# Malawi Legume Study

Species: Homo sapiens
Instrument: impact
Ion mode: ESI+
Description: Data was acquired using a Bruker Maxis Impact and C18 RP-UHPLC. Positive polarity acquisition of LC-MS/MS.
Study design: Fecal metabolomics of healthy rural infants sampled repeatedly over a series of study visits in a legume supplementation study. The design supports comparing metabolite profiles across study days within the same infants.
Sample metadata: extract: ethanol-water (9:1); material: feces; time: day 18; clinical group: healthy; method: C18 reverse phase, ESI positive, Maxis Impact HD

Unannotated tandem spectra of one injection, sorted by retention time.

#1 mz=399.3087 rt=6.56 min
intense (33-100%)	399.312
moderate (8-33%)	368.002
faint (0-8%)	131.976	133.948	156.085	164.931	197.049	214.948	219.967	257.224	332.991	358.174	373.229	378.003

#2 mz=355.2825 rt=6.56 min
intense (33-100%)	355.281
moderate (8-33%)	76.026	148.978	249.070	252.265	273.954	307.068	313.295	331.303
faint (0-8%)	159.970	183.179	187.875	218.053	349.305

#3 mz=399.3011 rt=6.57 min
intense (33-100%)	123.043	132.112	150.115	183.047	189.012	211.170	254.925	287.131	300.967	351.961	365.304	375.250	379.002	380.265

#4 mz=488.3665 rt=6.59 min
intense (33-100%)	488.366
moderate (8-33%)	131.160	155.010	168.043	186.911	237.013	278.857	336.017	357.166	391.886	462.926	468.294	476.720	485.814

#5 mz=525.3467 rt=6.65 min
intense (33-100%)	341.310	525.351
moderate (8-33%)	184.076	260.049	327.203	379.923	421.273
faint (0-8%)	113.134	140.010	315.177	338.187	342.311	343.303	395.080

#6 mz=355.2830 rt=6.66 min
intense (33-100%)	355.280
moderate (8-33%)	155.110	161.136	206.133	245.223	263.236	331.303	337.284
faint (0-8%)	123.079	145.021	165.165	179.180	245.932	264.234

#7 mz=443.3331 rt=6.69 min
intense (33-100%)	443.335
faint (0-8%)	152.162	175.134	177.139	217.154	228.909	257.138	289.928	339.206	364.855	391.705	402.157	408.124	441.320

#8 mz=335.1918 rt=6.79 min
intense (33-100%)	98.988	150.066	174.946	196.991	276.967	295.264	333.325

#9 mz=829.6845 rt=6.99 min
intense (33-100%)	184.074
moderate (8-33%)	566.549	829.687
faint (0-8%)	185.076	259.992	281.101	313.279	337.115	416.925	421.014	488.188	523.271	568.927	678.849

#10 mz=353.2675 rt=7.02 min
intense (33-100%)	353.265
moderate (8-33%)	184.072	313.290	331.300	332.318	338.339
faint (0-8%)	87.064	98.987	112.028	136.006	219.103	285.268	332.190	334.277

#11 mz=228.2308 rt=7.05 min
intense (33-100%)	228.230
moderate (8-33%)	90.978	173.979	217.145
faint (0-8%)	175.005	202.092	204.966

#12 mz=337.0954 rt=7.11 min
intense (33-100%)	123.116	125.082	197.110	221.066	235.168	237.165	303.273	308.853	317.279	333.998	335.132	335.235

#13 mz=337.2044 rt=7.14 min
intense (33-100%)	164.989	193.028	195.072	201.013	211.099	227.049	243.048	255.062	263.161	279.225	317.706	331.138	335.346	337.202

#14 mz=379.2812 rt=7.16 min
intense (33-100%)	379.283
moderate (8-33%)	337.207	377.321
faint (0-8%)	80.953	83.085	170.000	171.113	192.022	192.117	206.037	265.192	319.226	368.697	377.291

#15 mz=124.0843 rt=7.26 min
intense (33-100%)	124.086
moderate (8-33%)	123.093	123.827

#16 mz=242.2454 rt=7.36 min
intense (33-100%)	242.248
moderate (8-33%)	165.026	173.089	199.102	205.043	224.237

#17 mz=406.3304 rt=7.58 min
intense (33-100%)	406.332
moderate (8-33%)	184.073	339.216	345.153
faint (0-8%)	101.063	124.048	147.052	185.044	186.958	273.114	304.244	335.238	338.105	360.321

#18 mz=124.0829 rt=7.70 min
intense (33-100%)	124.086
faint (0-8%)	83.063

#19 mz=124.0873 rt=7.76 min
intense (33-100%)	124.087
faint (0-8%)	83.060

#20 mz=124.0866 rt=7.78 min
intense (33-100%)	124.086
faint (0-8%)	116.967

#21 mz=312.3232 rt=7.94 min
intense (33-100%)	312.327
moderate (8-33%)	286.942	310.307
faint (0-8%)	88.048	174.040	221.865	230.087	242.273	245.851	265.250	285.192	293.219	304.852

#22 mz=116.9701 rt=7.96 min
intense (33-100%)	74.939	76.935	92.949	114.983

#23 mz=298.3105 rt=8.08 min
intense (33-100%)	298.308
moderate (8-33%)	85.097	162.143	184.890
faint (0-8%)	136.119	160.913	169.116	186.891	214.073	233.894	252.760	252.870	261.234	277.150

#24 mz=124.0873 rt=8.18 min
intense (33-100%)	124.087
faint (0-8%)	84.056

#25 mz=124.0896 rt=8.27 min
intense (33-100%)	124.087
faint (0-8%)	83.059	92.944

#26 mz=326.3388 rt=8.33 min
intense (33-100%)	284.293	326.342
moderate (8-33%)	84.072	90.976	263.817	285.257	285.303	286.300
faint (0-8%)	125.017	134.979	158.948	186.220	244.095	263.884

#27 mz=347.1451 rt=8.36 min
intense (33-100%)	131.049
moderate (8-33%)	111.045	112.939	132.052	197.106	242.093	285.075
faint (0-8%)	141.967	241.071	242.070	246.907	277.225	345.151	345.240

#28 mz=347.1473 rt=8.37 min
intense (33-100%)	131.050
moderate (8-33%)	111.043	241.090
faint (0-8%)	103.052	123.115	199.097	317.221	319.910	331.310	345.124

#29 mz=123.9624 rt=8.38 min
intense (33-100%)	83.061	84.046	123.963

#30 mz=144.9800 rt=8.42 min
intense (33-100%)	121.967	144.983
moderate (8-33%)	131.962
faint (0-8%)	117.980

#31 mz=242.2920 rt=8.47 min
intense (33-100%)	82.947	131.004	200.099	215.127	225.110

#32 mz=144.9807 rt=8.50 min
intense (33-100%)	121.966
moderate (8-33%)	121.946	123.964	144.983
faint (0-8%)	103.957	104.046	127.976	131.963

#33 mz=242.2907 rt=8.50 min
intense (33-100%)	80.949	116.976	132.066	153.071	184.894	202.119	216.124

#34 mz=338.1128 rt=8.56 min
intense (33-100%)	148.020	338.110
moderate (8-33%)	114.058	139.148	149.137	151.141	218.900	242.867	285.793	291.251	308.898	317.340	322.312	336.273

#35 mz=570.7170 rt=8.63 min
intense (33-100%)	570.720
faint (0-8%)	81.033	117.076	130.046	176.988	206.139	228.817	247.821	285.805	467.310	517.221	545.876	568.772	569.003

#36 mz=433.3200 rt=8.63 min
intense (33-100%)	163.038	181.048
moderate (8-33%)	164.036	226.954
faint (0-8%)	98.916	135.045	139.042	145.028	158.963	180.034	184.890	205.039	368.910	430.989

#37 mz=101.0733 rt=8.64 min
intense (33-100%)	101.072
moderate (8-33%)	98.007

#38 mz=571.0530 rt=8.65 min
intense (33-100%)	571.048
moderate (8-33%)	87.041	117.093	184.887	284.815	312.334	336.926	389.268	568.564
faint (0-8%)	199.102	226.952	247.825	302.070	516.346

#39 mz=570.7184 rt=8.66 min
intense (33-100%)	570.716
moderate (8-33%)	80.946	87.046	157.106	215.145	233.177	336.983	568.568
faint (0-8%)	186.107	200.954	267.179	373.216	504.672	506.699

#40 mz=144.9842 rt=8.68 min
intense (33-100%)	121.965
moderate (8-33%)	131.962	144.982
faint (0-8%)	103.956	123.964	133.954

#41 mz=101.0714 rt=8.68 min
intense (33-100%)	101.071
moderate (8-33%)	97.013

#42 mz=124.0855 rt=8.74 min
intense (33-100%)	124.087
faint (0-8%)	84.055	107.059	108.077	115.964

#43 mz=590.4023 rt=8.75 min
intense (33-100%)	587.553	588.559	590.400
moderate (8-33%)	81.032	119.051	184.888	216.924	236.993	264.275	282.813	284.811	387.876	456.838	546.621

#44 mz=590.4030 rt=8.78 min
intense (33-100%)	587.547	588.547	590.403
moderate (8-33%)	528.419	587.490
faint (0-8%)	175.136	177.127	184.891	254.267	331.224	352.803	454.831	493.999	587.125

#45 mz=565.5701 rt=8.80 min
intense (33-100%)	282.279	310.312	565.573
moderate (8-33%)	212.805	281.302	283.281	284.799	284.826	299.301	309.333	311.319	312.311	327.334	563.382

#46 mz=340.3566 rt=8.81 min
intense (33-100%)	340.358
moderate (8-33%)	80.948	184.882	338.106	338.345
faint (0-8%)	102.091	103.016	123.113	170.963	213.114	216.918	259.169	282.824	296.908

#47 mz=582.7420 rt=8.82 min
intense (33-100%)	81.028	106.976	117.090	160.092	186.128	215.147	244.167	273.190	325.214
moderate (8-33%)	176.141	190.899	196.127	310.842	534.928

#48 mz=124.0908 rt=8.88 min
intense (33-100%)	83.062
moderate (8-33%)	80.052	119.963

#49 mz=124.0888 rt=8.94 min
intense (33-100%)	124.087
faint (0-8%)	83.061	84.100	100.913	116.969

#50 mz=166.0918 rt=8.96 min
intense (33-100%)	124.088	125.083
moderate (8-33%)	80.947	107.965	148.091	162.008

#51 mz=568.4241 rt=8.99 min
intense (33-100%)	282.279	310.309	565.566	566.570
moderate (8-33%)	281.297	283.281	299.302	309.320	311.314	327.338
faint (0-8%)	184.889	201.162	362.931	566.503

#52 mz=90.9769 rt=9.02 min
intense (33-100%)	88.006
moderate (8-33%)	79.000

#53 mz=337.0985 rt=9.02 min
intense (33-100%)	97.089	97.103	100.121	169.030	197.962	202.993	203.050	213.010	261.097	296.323	297.134	321.321	335.194

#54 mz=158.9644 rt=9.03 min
intense (33-100%)	90.978
faint (0-8%)	76.936	91.980	114.088	135.968	153.979

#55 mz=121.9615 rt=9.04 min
intense (33-100%)	121.967	122.096
moderate (8-33%)	120.985

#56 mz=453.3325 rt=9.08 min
intense (33-100%)	187.036	453.332
moderate (8-33%)	80.953	90.980	144.983	158.962	166.122	184.886	216.925	284.815	289.246	302.828	368.043	451.240

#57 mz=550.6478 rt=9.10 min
intense (33-100%)	216.926	298.347	299.350	507.650
moderate (8-33%)	80.950	178.898	182.875	190.898	215.024	285.124	298.290	343.156	432.025	530.454

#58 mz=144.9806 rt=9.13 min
intense (33-100%)	121.966	144.981
moderate (8-33%)	131.962
faint (0-8%)	123.964

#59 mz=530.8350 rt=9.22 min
intense (33-100%)	226.951
moderate (8-33%)	90.977	158.963	176.972	184.888	192.904	307.195	362.918
faint (0-8%)	80.949	197.018	226.883	257.063	270.974	413.215

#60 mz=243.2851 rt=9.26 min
intense (33-100%)	90.977	133.973	146.079	243.288
moderate (8-33%)	85.102	99.117	116.949	184.891	185.890	187.090	193.775	214.108

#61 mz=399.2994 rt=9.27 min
intense (33-100%)	152.105	158.961	187.816	190.899	282.962	284.824	295.015	311.911	357.209	370.999	372.048	378.000	397.295	397.335

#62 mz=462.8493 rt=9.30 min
intense (33-100%)	226.951
moderate (8-33%)	90.978	91.029	158.962	168.138	184.889
faint (0-8%)	146.987	227.199	231.054	239.094	252.862	322.963	326.880	420.765

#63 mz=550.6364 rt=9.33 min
intense (33-100%)	550.633
moderate (8-33%)	298.348
faint (0-8%)	82.945	158.968	184.888	216.920	226.954	236.143	299.348	300.353	300.834	303.825	418.784	525.917

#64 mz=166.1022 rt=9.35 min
intense (33-100%)	124.087
moderate (8-33%)	82.051	107.056	148.087
faint (0-8%)	127.090	149.089	149.110	151.012

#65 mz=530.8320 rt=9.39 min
intense (33-100%)	226.949
moderate (8-33%)	90.975	117.092	158.960	191.902	227.952	253.138	256.954	330.386	368.890	447.987
faint (0-8%)	184.884	347.167	347.793

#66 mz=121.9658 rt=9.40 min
intense (33-100%)	121.966
faint (0-8%)	79.052	103.927

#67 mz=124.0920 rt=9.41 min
intense (33-100%)	83.062
moderate (8-33%)	98.004	115.963

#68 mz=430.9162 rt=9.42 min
intense (33-100%)	90.979	226.950
moderate (8-33%)	129.006	158.961	429.282
faint (0-8%)	122.040	128.954	138.910	263.046	295.902	295.943	399.247	427.267	428.372

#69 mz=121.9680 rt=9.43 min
intense (33-100%)	121.966
faint (0-8%)	105.066

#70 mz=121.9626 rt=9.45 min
intense (33-100%)	121.966
moderate (8-33%)	97.492

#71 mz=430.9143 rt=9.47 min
intense (33-100%)	90.976	226.950
moderate (8-33%)	135.084	158.958	365.030	429.235	429.279
faint (0-8%)	80.952	121.062	200.860	203.894	210.920	362.937	429.337

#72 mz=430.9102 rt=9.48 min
intense (33-100%)	90.978	226.951
moderate (8-33%)	158.965	362.915	429.316
faint (0-8%)	180.106	191.106	216.042	226.918	227.075	260.957	262.996	299.110	361.166

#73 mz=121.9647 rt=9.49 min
intense (33-100%)	121.964
faint (0-8%)	80.940	107.058

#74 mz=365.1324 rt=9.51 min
intense (33-100%)	158.967	226.949	365.133
moderate (8-33%)	90.976	184.889	252.879	294.943
faint (0-8%)	90.961	129.990	163.079	172.083	195.098	203.103	307.156

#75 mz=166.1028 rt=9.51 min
intense (33-100%)	124.086
moderate (8-33%)	81.046	107.062	148.085
faint (0-8%)	125.082	126.097	149.083

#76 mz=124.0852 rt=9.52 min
intense (33-100%)	124.087
faint (0-8%)	83.061	83.888	121.962

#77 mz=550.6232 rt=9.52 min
intense (33-100%)	550.629
moderate (8-33%)	298.344
faint (0-8%)	184.888	200.947	216.923	217.164	226.954	244.166	247.300	299.350	367.012	438.823	547.362	548.606

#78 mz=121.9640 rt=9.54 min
intense (33-100%)	121.965
faint (0-8%)	99.861

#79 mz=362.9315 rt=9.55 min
intense (33-100%)	158.964	226.951
moderate (8-33%)	90.975	296.860	302.969	361.143	361.208
faint (0-8%)	98.097	107.965	172.009	226.914	255.086	267.971	305.237

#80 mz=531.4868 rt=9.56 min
intense (33-100%)	90.976	158.964	226.952	531.483
faint (0-8%)	158.940	195.045	227.950	271.094	294.938	352.808	366.876	424.788	470.970	492.887

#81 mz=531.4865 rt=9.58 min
intense (33-100%)	226.951	531.485
faint (0-8%)	90.978	132.953	158.945	158.960	226.905	227.940	344.312	362.918	395.177	405.816	486.970	529.363

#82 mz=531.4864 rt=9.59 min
intense (33-100%)	226.951	531.485
moderate (8-33%)	90.976	158.962
faint (0-8%)	184.892	191.013	200.955	262.207	276.873	296.968	302.824	326.007	346.886	366.923

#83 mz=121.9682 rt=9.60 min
intense (33-100%)	121.967
moderate (8-33%)	95.085

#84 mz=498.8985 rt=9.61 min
intense (33-100%)	226.948
moderate (8-33%)	90.976	101.070	158.962	184.894	226.898	260.952	305.071	312.944	326.876	362.927	454.975	496.188
faint (0-8%)	80.948

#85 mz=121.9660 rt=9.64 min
intense (33-100%)	121.966
faint (0-8%)	80.941

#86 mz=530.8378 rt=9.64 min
intense (33-100%)	226.950
moderate (8-33%)	90.977	158.964	184.885	190.898	362.922
faint (0-8%)	120.983	190.928	198.864	226.882	226.901	230.034	271.281	417.899

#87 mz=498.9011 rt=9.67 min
intense (33-100%)	90.977	158.965	226.951
moderate (8-33%)	91.981	159.970	162.985	184.892	262.942	284.826	330.997	362.923	429.887	496.824	497.320

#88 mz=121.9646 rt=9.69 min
intense (33-100%)	121.965
moderate (8-33%)	122.098

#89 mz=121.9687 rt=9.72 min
intense (33-100%)	121.966
faint (0-8%)	121.810

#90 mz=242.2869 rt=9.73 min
intense (33-100%)	85.103	107.966	173.079	226.126

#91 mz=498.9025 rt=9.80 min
intense (33-100%)	158.962	226.951
moderate (8-33%)	90.973	101.073	160.961	184.890	227.951	252.877	362.925	430.922	496.280	496.360	497.276
faint (0-8%)	313.830
